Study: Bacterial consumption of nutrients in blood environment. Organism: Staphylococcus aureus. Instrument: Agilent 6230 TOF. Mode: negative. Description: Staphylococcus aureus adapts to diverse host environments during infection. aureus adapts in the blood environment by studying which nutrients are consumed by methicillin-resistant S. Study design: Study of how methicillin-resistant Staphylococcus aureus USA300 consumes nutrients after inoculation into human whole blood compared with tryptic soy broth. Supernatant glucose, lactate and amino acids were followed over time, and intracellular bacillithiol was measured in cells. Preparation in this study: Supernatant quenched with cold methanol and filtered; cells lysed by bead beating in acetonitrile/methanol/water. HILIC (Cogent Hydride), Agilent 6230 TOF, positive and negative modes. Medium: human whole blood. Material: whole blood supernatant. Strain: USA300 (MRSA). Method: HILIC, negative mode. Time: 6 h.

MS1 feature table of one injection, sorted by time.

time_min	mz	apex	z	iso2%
2.01	461.211	1.5e4	-	-
2.01	180.031	1.5e4	-	-
2.01	182.035	1.3e4	-	-
2.01	477.228	1.2e4	-	-
2.01	620.260	1.1e4	-	-
2.01	581.110	1.0e4	-	-
2.01	366.957	9.4e3	-	-
2.01	504.156	7.9e3	-	-
2.01	536.010	7.9e3	-	-
2.01	78.918	7.7e3	-	-
2.01	566.219	7.6e3	-	-
2.01	175.020	7.6e3	-	-
2.01	147.026	7.3e3	-	-
2.01	353.207	7.3e3	-	-
2.01	283.133	6.7e3	-	-
2.01	330.948	6.4e3	-	-
2.03	483.124	3.0e4	1	-
2.03	171.006	2.3e4	-	-
2.03	505.236	1.7e4	1	-
2.03	649.255	1.4e4	-	-
2.03	288.000	1.1e4	-	-
2.03	513.155	1.1e4	-	-
2.03	509.200	1.1e4	-	-
2.03	655.256	9.9e3	-	-
2.03	625.891	8.7e3	-	-
2.03	252.921	7.9e3	-	-
2.03	400.078	7.8e3	-	-
2.03	747.237	7.6e3	-	-
2.03	181.031	7.5e3	-	-
2.03	537.218	6.5e3	-	-
2.03	187.942	6.4e3	-	-
2.05	508.202	1.8e4	-	-
2.05	519.201	1.8e4	-	-
2.05	249.968	1.2e4	-	-
2.05	297.003	1.1e4	-	-
2.05	536.230	9.0e3	-	-
2.05	554.240	8.8e3	-	-
2.05	204.971	8.0e3	-	-
2.05	681.341	7.9e3	-	-
2.05	406.072	7.6e3	-	-
2.05	366.026	7.6e3	-	-
2.05	806.975	7.3e3	-	-
2.06	582.279	1.4e4	-	-
2.06	583.275	6.8e3	-	-
2.08	568.264	1.7e4	-	-
2.08	708.975	1.6e4	-	-
2.08	1117.026	1.2e4	-	-
2.08	707.894	9.4e3	-	-
2.08	612.286	8.5e3	-	-
2.08	598.278	7.4e3	-	-
2.08	366.033	6.8e3	-	-
2.08	330.882	6.3e3	-	-
2.10	590.098	1.2e4	-	-
2.10	527.914	1.1e4	-	-
2.10	279.041	7.4e3	-	-
2.10	492.041	6.5e3	-	-
2.11	610.997	1.9e4	-	-
2.11	256.090	1.1e4	-	-
2.11	688.076	7.2e3	-	-
2.13	1056.944	2.8e4	-	-
2.13	413.963	2.6e4	-	-
2.13	729.875	1.6e4	-	-
2.13	669.986	1.5e4	-	-
2.13	394.060	1.2e4	-	-
2.13	362.959	1.1e4	-	-
2.13	827.852	1.0e4	-	-
2.13	572.007	8.3e3	-	-
2.13	655.250	7.5e3	-	-
2.13	292.066	7.1e3	-	-
2.13	415.051	6.2e3	-	-
2.13	195.805	6.2e3	-	-
2.13	513.937	6.0e3	-	-
2.15	611.890	1.1e4	-	-
2.15	513.017	8.8e3	-	-
2.15	537.098	6.8e3	-	-
2.16	693.253	3.0e4	-	-
2.16	233.948	2.3e4	-	-
2.16	278.012	1.3e4	-	-
2.16	631.898	9.8e3	-	-
2.16	414.865	7.9e3	-	-
2.16	1018.975	6.1e3	-	-
2.18	721.321	3.3e4	1	21
2.18	630.816	2.9e4	-	-
2.18	749.350	2.8e4	1	-
2.18	507.120	2.5e4	-	-
2.18	521.134	1.8e4	-	-
2.18	763.367	1.4e4	-	-
2.18	505.169	9.1e3	-	-
2.18	204.975	7.9e3	-	-
2.18	744.768	7.2e3	-	-
2.20	592.235	3.5e4	-	-
2.20	142.927	3.0e4	-	-
2.20	133.927	2.7e4	-	-
2.20	110.984	2.6e4	-	-
2.20	479.159	2.1e4	-	-
2.20	728.793	2.0e4	-	-
2.20	707.307	1.8e4	1	-
2.20	690.214	1.7e4	-	-
2.20	532.840	1.7e4	-	-
2.20	765.210	1.6e4	-	-
